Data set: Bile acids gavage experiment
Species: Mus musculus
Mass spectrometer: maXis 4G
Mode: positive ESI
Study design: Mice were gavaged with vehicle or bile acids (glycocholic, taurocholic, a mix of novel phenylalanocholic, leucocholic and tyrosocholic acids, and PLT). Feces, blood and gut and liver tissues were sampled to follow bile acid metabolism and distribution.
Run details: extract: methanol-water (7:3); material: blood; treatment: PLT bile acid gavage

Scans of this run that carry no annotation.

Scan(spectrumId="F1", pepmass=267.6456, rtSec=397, mz=[184.074, 216.979, 104.111, 228.978, 198.966, 162.948, 190.966, 131.004, 112.996, 86.101, 180.961, 172.954, 149.013, 125.004, 185.077, 105.115, 167.022, 258.043, 136.936, 210.966, 244.027, 246.993], h=[100, 36, 34, 21, 18, 14, 13, 12, 11, 10, 10, 10, 9, 9, 7, 6, 6, 6, 6, 5, 4, 4])

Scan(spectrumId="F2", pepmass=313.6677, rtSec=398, mz=[184.074, 216.979, 104.113, 149.013, 258.042, 190.966, 246.988, 228.979, 86.103, 210.969, 185.072, 154.943, 192.957, 112.990, 181.026, 240.027, 198.971, 296.055, 180.965, 88.092, 240.099, 139.036], h=[100, 25, 20, 14, 12, 11, 9, 9, 7, 7, 7, 6, 6, 6, 6, 5, 4, 4, 4, 4, 4, 4])

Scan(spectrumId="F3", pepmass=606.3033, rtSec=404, mz=[104.111, 504.282, 560.287, 501.225, 254.993, 105.112, 505.273, 216.979, 475.208, 339.218, 606.302, 228.979, 296.052, 561.328, 476.206, 208.003, 478.330, 184.076, 446.055, 104.056, 86.099, 339.189], h=[100, 27, 21, 18, 15, 15, 15, 14, 14, 13, 13, 9, 9, 9, 9, 8, 8, 8, 7, 7, 7, 6])

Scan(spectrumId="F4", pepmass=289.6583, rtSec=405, mz=[184.074, 104.112, 125.002, 256.004, 86.103, 237.990, 164.985, 181.026, 216.973, 214.939, 274.030, 274.013, 270.979, 240.100, 112.994, 105.114, 149.016, 232.952, 270.961, 124.985, 252.950, 162.945], h=[100, 37, 26, 25, 19, 19, 17, 14, 13, 12, 12, 12, 11, 11, 11, 10, 10, 10, 9, 9, 8, 8])

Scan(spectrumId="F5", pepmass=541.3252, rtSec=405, mz=[485.262, 104.111, 339.288, 486.267, 504.345, 146.983, 105.113], h=[100, 77, 10, 8, 8, 5, 4])

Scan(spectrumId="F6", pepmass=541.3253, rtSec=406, mz=[485.259, 104.111, 146.984, 486.266, 339.294, 105.116, 184.076, 483.246, 475.217], h=[100, 73, 9, 8, 6, 5, 5, 5, 3])

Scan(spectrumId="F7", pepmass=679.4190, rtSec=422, mz=[359.189, 184.075, 377.200, 341.176, 360.189, 342.187, 378.207, 361.201, 357.145, 382.205, 342.169, 478.330, 358.156, 308.942, 123.048, 267.090, 364.976, 262.085, 459.058, 552.287, 149.024, 415.196], h=[100, 51, 48, 26, 20, 7, 6, 6, 6, 5, 5, 4, 4, 3, 3, 3, 3, 3, 3, 3, 3, 3])

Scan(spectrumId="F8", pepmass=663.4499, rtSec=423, mz=[343.223, 184.074, 344.224, 325.210, 326.209, 95.091, 345.229, 308.970], h=[100, 15, 14, 11, 5, 5, 4, 3])

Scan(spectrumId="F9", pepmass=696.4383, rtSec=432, mz=[184.073, 185.081, 186.080, 104.110, 515.338, 637.300, 660.439, 146.982, 164.008, 137.060, 135.003, 436.867, 502.448, 509.387, 214.140, 256.994, 413.152, 661.421, 674.830, 302.143], h=[100, 16, 13, 8, 8, 7, 7, 6, 6, 6, 6, 6, 6, 6, 6, 6, 6, 5, 5, 5])

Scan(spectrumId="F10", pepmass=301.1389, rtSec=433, mz=[184.073, 216.979, 104.113, 190.962, 112.997, 149.015, 136.933, 125.002, 180.954, 154.941, 172.957, 217.988, 246.988, 118.921, 198.966, 91.058, 228.981, 98.990, 162.946, 86.102, 131.005, 167.022], h=[100, 90, 54, 50, 28, 28, 23, 21, 17, 17, 17, 14, 13, 12, 12, 11, 11, 10, 10, 9, 8, 7])

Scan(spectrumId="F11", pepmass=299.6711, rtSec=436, mz=[184.074, 104.111, 216.978, 190.966, 228.976, 149.014, 112.997, 172.956, 258.043, 131.005, 125.003, 86.099, 236.976, 244.027, 240.908, 162.949, 233.142, 97.106, 234.989, 246.986, 198.975, 192.964], h=[100, 39, 36, 23, 21, 19, 17, 15, 13, 11, 10, 8, 8, 8, 7, 7, 7, 6, 6, 6, 6, 6])

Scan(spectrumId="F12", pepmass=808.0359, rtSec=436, mz=[184.074, 546.350, 805.564, 104.111, 804.545, 524.371, 524.319, 720.833, 771.825, 590.875, 806.468, 627.325], h=[100, 30, 13, 12, 10, 7, 7, 6, 6, 5, 5, 5])

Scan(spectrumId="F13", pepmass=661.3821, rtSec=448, mz=[184.074, 601.318, 477.317, 146.983, 185.076, 475.333, 163.019, 77.042, 602.310, 658.356, 467.339, 503.365, 459.882, 337.290, 559.523, 285.188, 645.383, 135.086, 86.102, 218.915, 476.296, 341.308], h=[100, 13, 12, 11, 7, 7, 6, 5, 5, 5, 5, 5, 4, 4, 4, 4, 4, 4, 4, 4, 4, 4])

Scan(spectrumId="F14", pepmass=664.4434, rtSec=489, mz=[184.076, 185.084, 135.010, 664.451, 311.303, 267.274, 121.072, 157.130, 426.345, 226.180, 662.440, 460.929, 556.741, 95.090, 123.042, 543.249, 135.116, 186.059, 398.114], h=[100, 12, 11, 11, 9, 9, 7, 7, 7, 6, 6, 6, 6, 6, 6, 6, 5, 5, 5])

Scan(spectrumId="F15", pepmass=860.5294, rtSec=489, mz=[184.074, 185.081, 104.111, 860.523, 283.015, 191.133, 93.071, 490.346, 134.091, 675.566, 279.266, 433.234, 164.979, 339.268, 533.991, 514.928, 555.036, 840.467], h=[100, 11, 10, 8, 7, 6, 6, 6, 6, 5, 5, 5, 5, 5, 5, 5, 5, 5])

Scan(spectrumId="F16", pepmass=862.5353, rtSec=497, mz=[184.073, 86.104, 185.080, 104.109, 622.049, 135.008, 825.527, 271.118, 184.044, 258.025, 133.062, 860.629, 419.234, 261.146, 277.186, 164.005, 299.196, 483.370, 195.005, 430.967, 212.129, 781.691], h=[100, 12, 11, 7, 7, 7, 7, 6, 6, 6, 6, 6, 6, 6, 6, 6, 6, 6, 5, 5, 5, 5])

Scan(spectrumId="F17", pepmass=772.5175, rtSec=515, mz=[184.074, 205.145, 186.076, 629.552, 147.098, 630.476, 407.244, 627.545, 770.496, 133.084, 392.281, 329.184, 629.492, 431.253, 114.041, 131.074, 476.312, 89.062, 279.230, 300.886, 342.311, 770.581], h=[100, 13, 10, 8, 7, 7, 7, 7, 7, 7, 5, 5, 5, 5, 5, 5, 5, 5, 4, 4, 4, 4])

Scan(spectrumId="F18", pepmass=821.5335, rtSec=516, mz=[184.074, 185.078, 191.128, 103.074, 133.088, 161.117, 200.099, 127.080, 146.987, 324.134, 233.174, 208.153, 187.115, 205.150, 129.096, 305.987, 754.524, 603.533, 165.047, 496.341, 305.236, 477.316], h=[100, 12, 12, 6, 6, 5, 5, 5, 5, 5, 4, 4, 4, 4, 4, 4, 4, 4, 4, 4, 4, 3])

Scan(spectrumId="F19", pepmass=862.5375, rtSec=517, mz=[184.075, 101.061, 283.018, 185.074, 173.121, 780.563, 601.504, 177.110, 859.598, 146.987, 722.620, 213.112, 661.487, 159.134, 602.516, 499.273, 470.471, 183.117, 189.153, 737.474, 135.108, 517.376], h=[100, 12, 12, 11, 9, 9, 8, 8, 7, 7, 6, 6, 6, 6, 6, 6, 6, 6, 6, 6, 6, 6])

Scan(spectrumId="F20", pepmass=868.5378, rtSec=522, mz=[184.074, 177.114, 203.165, 86.099, 133.093, 807.501, 147.102, 170.104, 809.454, 164.994, 127.079, 135.095, 433.889, 145.095, 565.375, 363.296, 672.392, 135.005, 146.985, 249.120, 685.455, 834.515], h=[100, 12, 10, 9, 9, 8, 6, 5, 5, 5, 5, 5, 5, 5, 5, 5, 5, 4, 4, 4, 4, 4])

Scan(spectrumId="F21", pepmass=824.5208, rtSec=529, mz=[184.073, 185.075, 133.088, 191.130, 629.472, 274.173, 492.359, 821.556, 127.082, 89.042, 425.293, 81.069, 219.158, 146.983, 415.238, 754.553, 571.456, 86.102, 111.112, 176.991, 111.047, 213.074], h=[100, 20, 20, 17, 9, 8, 8, 8, 8, 7, 7, 7, 7, 7, 7, 7, 6, 6, 6, 6, 6, 6])

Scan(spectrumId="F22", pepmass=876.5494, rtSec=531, mz=[184.076, 185.076, 819.497, 812.553, 874.578, 103.078, 808.592, 695.502, 601.519, 425.218, 591.427, 87.050, 253.092, 177.118, 817.460, 530.360, 693.481, 173.097, 146.976, 874.536, 86.091, 343.277], h=[100, 17, 11, 11, 10, 9, 8, 8, 8, 8, 7, 7, 7, 7, 7, 7, 7, 7, 6, 6, 6, 6])

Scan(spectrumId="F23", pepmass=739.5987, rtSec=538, mz=[381.295, 184.074, 382.301, 177.111, 227.130, 385.246, 185.078, 103.079, 133.087, 89.061, 104.114, 239.153, 251.121, 191.128, 383.306, 205.087, 381.142, 216.141], h=[100, 56, 32, 8, 5, 5, 5, 5, 4, 4, 4, 4, 4, 3, 3, 3, 3, 3])

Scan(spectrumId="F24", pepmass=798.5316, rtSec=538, mz=[184.075, 103.080, 185.074, 117.095, 133.087, 199.094, 213.105, 639.486, 629.477, 753.480, 146.989, 115.111, 231.133, 441.218, 441.291, 183.099, 89.063, 346.923, 205.783, 737.430, 147.105, 439.231], h=[100, 12, 11, 7, 7, 7, 7, 7, 6, 6, 6, 6, 5, 5, 5, 5, 5, 5, 5, 5, 5, 5])

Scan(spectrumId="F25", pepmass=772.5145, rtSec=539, mz=[184.074, 629.553, 385.269, 341.303, 185.075, 133.091, 628.547, 191.127, 146.982, 205.133, 161.101, 189.150, 177.114, 721.468, 123.045, 103.081, 630.530, 392.295, 107.097, 194.120, 770.555, 213.111], h=[100, 13, 12, 8, 7, 7, 7, 5, 5, 5, 5, 4, 4, 4, 4, 4, 4, 4, 3, 3, 3, 3])

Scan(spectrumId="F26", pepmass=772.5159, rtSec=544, mz=[184.074, 185.075, 385.272, 628.541, 147.103, 341.303, 627.522, 133.087, 629.555, 631.493, 342.306, 213.109, 359.197, 226.957, 146.983, 89.063, 103.079, 119.086, 632.484, 293.207, 491.265, 117.093], h=[100, 18, 15, 15, 12, 11, 11, 10, 8, 7, 7, 6, 6, 6, 6, 5, 5, 5, 5, 4, 4, 4])

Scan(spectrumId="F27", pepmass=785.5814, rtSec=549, mz=[184.074, 782.568, 185.078, 783.577, 785.590], h=[100, 7, 5, 5, 4])

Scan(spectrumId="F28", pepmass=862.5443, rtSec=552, mz=[184.074, 207.999, 147.107, 860.569, 159.138, 185.075, 181.079, 213.109, 262.055, 184.047, 441.239, 231.162, 253.183, 189.155, 177.114, 796.524, 679.491, 317.160, 172.112, 91.061, 134.093, 424.224], h=[100, 14, 12, 9, 9, 8, 8, 8, 8, 7, 7, 6, 6, 6, 6, 6, 6, 5, 5, 5, 5, 5])

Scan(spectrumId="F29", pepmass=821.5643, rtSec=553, mz=[184.074, 133.089, 147.105, 146.982, 185.075, 753.609, 177.115, 756.553, 637.495, 276.043, 203.163, 159.138, 819.567, 119.082, 89.064, 137.135, 315.008, 471.943, 221.078, 253.158, 663.499, 271.146], h=[100, 17, 15, 12, 11, 11, 9, 9, 7, 7, 7, 6, 6, 6, 6, 6, 6, 5, 5, 5, 5, 5])

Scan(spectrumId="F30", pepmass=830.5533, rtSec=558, mz=[184.076, 649.510, 773.519, 830.553, 177.112, 146.979, 213.105, 159.143, 197.071, 187.114, 185.078, 271.153, 189.144, 339.728, 133.090, 191.130, 438.215, 207.998, 104.115, 179.985, 774.521, 357.135], h=[100, 17, 17, 14, 14, 12, 11, 10, 7, 7, 7, 6, 6, 6, 6, 6, 6, 5, 5, 5, 5, 5])

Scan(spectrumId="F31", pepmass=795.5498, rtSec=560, mz=[184.075, 89.067, 780.557, 792.582, 133.087, 185.073, 793.604, 177.111, 651.541, 791.542, 199.092, 180.108, 782.555, 191.131, 653.534, 143.106, 781.568, 213.111, 512.326, 361.176, 205.140, 230.158], h=[100, 18, 17, 16, 15, 15, 15, 15, 15, 10, 9, 9, 9, 8, 8, 8, 7, 7, 7, 7, 6, 6])

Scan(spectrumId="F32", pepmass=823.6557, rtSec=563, mz=[423.320, 184.073, 441.327, 424.322, 442.341, 185.078, 146.984, 191.130, 694.507, 753.583, 754.547, 177.119, 231.144, 423.250, 751.449, 133.092, 213.112, 754.609, 697.460, 490.300, 86.101, 442.282], h=[100, 78, 26, 21, 14, 11, 10, 10, 10, 9, 9, 9, 9, 9, 9, 8, 8, 7, 6, 6, 6, 6])

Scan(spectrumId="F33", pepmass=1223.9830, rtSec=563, mz=[423.320, 441.330, 424.317, 823.650, 824.641, 442.333, 86.100, 781.579, 423.267, 175.786, 425.329, 782.560, 810.526], h=[100, 51, 36, 28, 14, 14, 8, 7, 7, 7, 6, 6, 6])

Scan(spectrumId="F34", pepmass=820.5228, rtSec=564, mz=[184.074, 423.320, 185.081, 186.080, 818.602, 424.324, 133.086, 441.327, 329.241, 104.111, 339.292, 125.005, 146.988, 271.148, 120.972, 202.124, 151.089, 635.460, 636.508, 753.574, 759.517, 205.132], h=[100, 23, 11, 9, 8, 8, 7, 6, 5, 5, 4, 4, 4, 4, 4, 4, 4, 4, 4, 4, 4, 4])

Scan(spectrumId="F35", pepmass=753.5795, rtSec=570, mz=[184.074, 694.503, 570.518, 146.983, 177.113, 389.299, 361.273, 695.522, 205.145, 363.289, 571.514, 145.125, 239.240, 364.257, 753.580, 392.287, 119.088, 386.240, 390.311, 391.309, 571.473, 177.090], h=[100, 26, 24, 18, 15, 14, 13, 12, 11, 11, 11, 10, 8, 8, 7, 7, 7, 7, 7, 7, 7, 6])

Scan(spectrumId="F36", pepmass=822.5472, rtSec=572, mz=[184.072, 147.107, 753.580, 146.981, 191.123, 167.108, 133.090, 754.538, 161.121, 754.594, 694.517, 820.533, 159.144, 213.111, 389.215, 695.461, 175.038, 244.166, 131.076, 193.129, 359.214, 186.083], h=[100, 17, 13, 13, 10, 10, 9, 7, 7, 6, 6, 6, 6, 6, 6, 6, 6, 6, 5, 5, 5, 5])

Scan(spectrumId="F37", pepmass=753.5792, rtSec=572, mz=[184.073, 570.521, 146.984, 694.506, 363.285, 133.090, 390.270, 571.509, 361.267, 177.111, 389.299, 753.574, 86.102, 695.521, 147.105, 695.456, 257.132, 549.485, 213.107, 571.461, 339.287, 209.127], h=[100, 41, 40, 36, 19, 19, 17, 16, 15, 14, 14, 12, 12, 12, 11, 10, 10, 9, 9, 8, 7, 7])

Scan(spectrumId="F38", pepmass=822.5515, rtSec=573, mz=[184.072, 177.112, 133.090, 191.124, 756.563, 820.525, 753.581, 754.589, 185.082, 203.161, 216.135, 89.074, 695.457, 146.978, 86.101, 89.063, 636.473, 213.119, 755.540, 763.483, 694.504, 765.467], h=[100, 17, 16, 14, 12, 10, 10, 9, 9, 8, 8, 8, 8, 7, 7, 7, 7, 7, 7, 6, 6, 6])

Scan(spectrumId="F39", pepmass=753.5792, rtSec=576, mz=[184.074, 694.512, 146.984, 570.521, 389.304, 363.288, 753.588, 213.110, 364.260, 177.117, 361.274, 205.141, 695.529, 101.065, 611.533, 613.482, 89.065, 573.493, 551.513, 254.154, 571.480, 571.523], h=[100, 48, 41, 36, 36, 23, 22, 20, 20, 17, 17, 13, 13, 11, 9, 9, 9, 8, 8, 8, 8, 8])

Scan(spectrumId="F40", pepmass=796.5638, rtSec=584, mz=[184.074, 133.090, 185.079, 199.095, 164.010, 89.066, 146.988, 755.507, 177.114, 181.087, 613.478, 782.557, 213.110, 191.127, 186.074, 203.163, 657.519, 526.316, 180.107, 349.191, 323.143, 337.162], h=[100, 15, 12, 9, 9, 8, 7, 7, 7, 6, 5, 5, 5, 5, 5, 5, 4, 4, 4, 4, 4, 4])

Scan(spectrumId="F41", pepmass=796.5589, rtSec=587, mz=[184.075, 146.990, 133.086, 794.558, 186.078, 147.102, 243.117, 177.117, 656.566, 793.585, 401.248, 793.538, 185.080, 351.173, 655.560, 614.479, 214.109, 403.227, 195.002, 271.155, 339.171, 262.042], h=[100, 12, 10, 10, 8, 7, 7, 7, 6, 6, 5, 5, 5, 5, 5, 5, 4, 4, 4, 4, 4, 4])

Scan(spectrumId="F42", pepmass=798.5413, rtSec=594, mz=[184.075, 191.131, 133.086, 798.541, 737.477, 159.140, 177.117, 164.008, 199.090, 657.507, 613.483, 146.986, 213.108, 185.077, 796.536, 796.584, 171.121, 755.508, 147.109, 259.168, 177.086, 270.976], h=[100, 20, 14, 14, 13, 12, 11, 11, 10, 10, 9, 9, 9, 8, 7, 7, 7, 7, 6, 6, 6, 5])

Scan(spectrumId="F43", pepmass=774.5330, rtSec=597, mz=[184.072, 385.269, 199.094, 731.493, 177.114, 159.138, 146.981, 185.075, 772.453, 774.542, 732.488, 197.071, 147.109, 729.465, 191.130, 297.197, 333.162, 179.179, 393.282, 391.207, 630.560, 450.990], h=[100, 25, 14, 12, 9, 9, 9, 8, 8, 8, 7, 7, 7, 7, 7, 6, 6, 6, 6, 6, 6, 6])

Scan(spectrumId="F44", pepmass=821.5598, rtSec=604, mz=[184.074, 146.983, 177.113, 756.548, 145.125, 697.461, 821.568, 131.116, 226.954, 230.147, 753.585, 373.227, 488.906, 311.154, 219.168, 189.052, 635.421, 352.932, 625.490, 216.909, 694.492, 273.187], h=[100, 17, 12, 9, 9, 8, 8, 8, 8, 8, 7, 7, 7, 7, 6, 6, 6, 6, 6, 6, 6, 6])

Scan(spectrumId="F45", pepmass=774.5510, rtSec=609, mz=[184.075, 185.080, 385.271, 133.090, 164.008, 270.971, 731.494, 756.547, 213.116, 145.121, 756.588, 103.081, 637.439, 195.108, 120.097, 717.501, 120.956, 336.936, 146.003, 226.967, 257.188, 311.137], h=[100, 15, 14, 11, 9, 8, 8, 7, 7, 6, 5, 5, 4, 4, 4, 4, 4, 4, 4, 4, 4, 4])

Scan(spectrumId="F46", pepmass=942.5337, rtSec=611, mz=[806.565, 808.577, 807.569, 809.585, 226.950, 135.005, 270.980, 559.521, 749.505, 748.493, 747.488, 810.524, 874.556, 294.941, 146.985, 560.521, 409.221, 742.546, 623.500, 407.203, 812.531, 804.564], h=[100, 69, 44, 33, 29, 19, 17, 14, 14, 14, 14, 13, 12, 11, 11, 10, 9, 9, 9, 8, 8, 8])

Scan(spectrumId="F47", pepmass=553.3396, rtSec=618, mz=[550.630, 497.278, 142.939, 551.629, 441.211, 498.286, 90.984, 283.161, 294.136, 240.922, 323.139, 181.084, 132.970, 349.160, 111.083, 135.002, 159.041, 235.084, 147.114, 182.089, 364.185, 199.140], h=[100, 58, 42, 36, 26, 17, 7, 7, 7, 6, 6, 6, 6, 5, 5, 5, 5, 5, 5, 5, 5, 5])

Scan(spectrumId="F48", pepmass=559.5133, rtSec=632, mz=[559.511, 135.007, 176.069, 216.925, 265.102, 311.138, 226.952, 306.291, 290.896, 348.846, 380.826, 332.896, 151.073, 203.076, 197.119, 333.880, 361.188, 253.113, 363.192, 251.130], h=[100, 12, 10, 9, 8, 7, 7, 7, 6, 6, 6, 5, 5, 5, 5, 5, 5, 4, 4, 4])

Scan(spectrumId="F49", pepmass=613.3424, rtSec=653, mz=[177.015, 545.353, 135.006, 546.358, 270.979, 547.351, 237.110, 158.970, 193.086, 283.256, 611.438, 169.048, 255.236, 567.269, 271.069, 337.116, 177.116, 231.055, 295.150, 343.218, 247.159, 413.183], h=[100, 54, 25, 24, 18, 11, 8, 7, 6, 6, 6, 5, 5, 5, 5, 5, 5, 5, 5, 5, 4, 4])

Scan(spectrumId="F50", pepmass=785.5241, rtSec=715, mz=[184.075, 717.545, 715.519, 718.550, 716.556, 226.946, 782.548, 546.352, 323.136, 191.129, 132.990, 165.052, 339.163, 719.586, 373.236, 783.557, 511.035, 185.074, 243.018, 349.203, 630.774, 109.110], h=[100, 31, 14, 11, 11, 11, 8, 7, 6, 6, 6, 6, 6, 6, 6, 6, 6, 6, 6, 6, 6, 6])

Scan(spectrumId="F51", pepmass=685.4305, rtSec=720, mz=[685.434], h=[100])

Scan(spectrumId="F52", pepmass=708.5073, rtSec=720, mz=[551.325, 607.388, 663.451, 495.263, 608.393, 664.458, 552.328, 496.264, 665.454, 553.341, 439.200, 609.392, 607.328, 497.272], h=[100, 77, 71, 58, 48, 39, 29, 15, 8, 7, 7, 6, 6, 3])

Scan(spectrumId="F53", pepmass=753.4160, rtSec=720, mz=[685.433, 686.437, 687.448, 607.387, 333.207, 97.108, 421.213, 227.967, 343.172, 135.004, 710.406, 457.806, 495.228, 295.147, 213.110, 703.367, 211.057, 270.983, 709.428, 336.198, 662.460], h=[100, 33, 15, 11, 9, 8, 7, 7, 6, 6, 6, 6, 6, 6, 6, 6, 5, 5, 5, 5, 5])

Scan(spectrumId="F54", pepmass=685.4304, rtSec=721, mz=[685.434], h=[100])

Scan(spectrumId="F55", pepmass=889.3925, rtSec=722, mz=[226.952, 158.965, 685.438, 90.981, 229.073, 686.444, 226.910, 163.001, 195.087, 223.102, 427.190, 252.099, 275.123, 386.168, 226.059, 247.188, 351.213, 687.430], h=[100, 47, 11, 8, 7, 7, 7, 5, 5, 5, 5, 5, 4, 4, 4, 4, 4, 4])

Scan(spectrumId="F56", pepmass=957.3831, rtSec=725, mz=[295.152, 226.952, 293.136, 296.151, 158.968, 297.127, 686.436, 227.955, 685.442, 123.048, 294.936, 298.133, 621.297, 87.053, 297.171, 154.061, 891.521, 294.175, 177.098, 687.440, 90.981, 195.106], h=[100, 87, 28, 19, 11, 11, 11, 10, 10, 9, 8, 7, 7, 7, 6, 6, 6, 6, 6, 5, 5, 5])

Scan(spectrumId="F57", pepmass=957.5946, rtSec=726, mz=[295.153, 226.951, 293.137, 296.163, 297.127, 158.967, 685.428, 294.936, 291.169, 295.113, 237.103, 291.119, 686.440, 294.142, 297.172, 235.130, 175.145, 323.124, 104.998, 349.169, 772.481, 212.062], h=[100, 79, 35, 16, 12, 12, 10, 10, 10, 9, 7, 7, 7, 6, 6, 6, 5, 5, 5, 5, 5, 5])

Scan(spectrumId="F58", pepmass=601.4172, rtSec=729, mz=[233.076, 135.004, 234.083, 90.980, 238.121, 329.018, 267.118, 161.130, 285.017, 370.354, 325.208, 295.149, 599.326, 93.072, 226.963, 373.326, 560.498, 599.487, 91.061, 107.092, 145.105, 158.084], h=[100, 12, 11, 9, 8, 7, 7, 6, 6, 6, 6, 6, 5, 5, 5, 5, 5, 5, 5, 5, 5, 5])

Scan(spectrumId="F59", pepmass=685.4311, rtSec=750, mz=[685.432, 615.498, 123.046, 617.444, 179.073, 195.103, 327.003, 213.122, 103.018, 268.117, 253.142, 239.117, 555.295, 111.119, 121.066, 191.077, 205.084, 367.070, 385.190, 440.240, 135.086, 217.001], h=[100, 5, 5, 3, 3, 3, 3, 3, 3, 3, 2, 2, 2, 2, 2, 2, 2, 2, 2, 2, 2, 2])

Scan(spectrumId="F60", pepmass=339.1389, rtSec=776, mz=[135.005, 123.046, 134.022, 337.161, 209.078, 205.048, 235.134, 193.083, 237.105, 132.987, 203.070, 279.121, 279.144, 249.149, 281.136, 337.229, 207.071, 137.059, 115.083, 251.093, 319.111, 179.062], h=[100, 18, 16, 12, 11, 11, 10, 7, 7, 7, 7, 7, 7, 6, 6, 6, 5, 5, 5, 5, 5, 4])

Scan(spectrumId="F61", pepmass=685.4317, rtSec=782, mz=[685.438, 135.008, 293.146, 422.210, 251.125, 133.029, 321.166, 497.275, 269.149, 295.111, 365.151, 418.300, 411.193, 216.922, 181.080, 125.026, 139.072, 441.199], h=[100, 11, 9, 9, 9, 7, 7, 7, 6, 6, 6, 6, 6, 6, 5, 5, 5, 5])

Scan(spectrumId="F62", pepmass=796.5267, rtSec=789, mz=[184.074, 796.527, 737.477, 613.487, 658.517, 146.984, 615.471, 738.504, 226.950, 652.538, 655.563, 95.084, 739.470, 559.480, 205.048, 329.193, 683.323, 757.498, 609.500, 185.075, 190.165, 391.241], h=[100, 39, 14, 12, 11, 10, 10, 10, 9, 9, 9, 8, 8, 8, 7, 7, 7, 7, 7, 6, 6, 6])

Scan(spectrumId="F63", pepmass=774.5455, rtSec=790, mz=[184.074, 385.274, 164.006, 772.522, 120.968, 731.498, 386.271, 774.538, 732.500, 213.108, 629.538, 279.268, 757.552, 635.542, 121.105, 387.292, 633.499, 369.188, 185.075, 771.548, 386.240, 637.557], h=[100, 18, 14, 8, 7, 6, 6, 6, 5, 5, 4, 4, 4, 4, 4, 4, 4, 3, 3, 3, 3, 3])
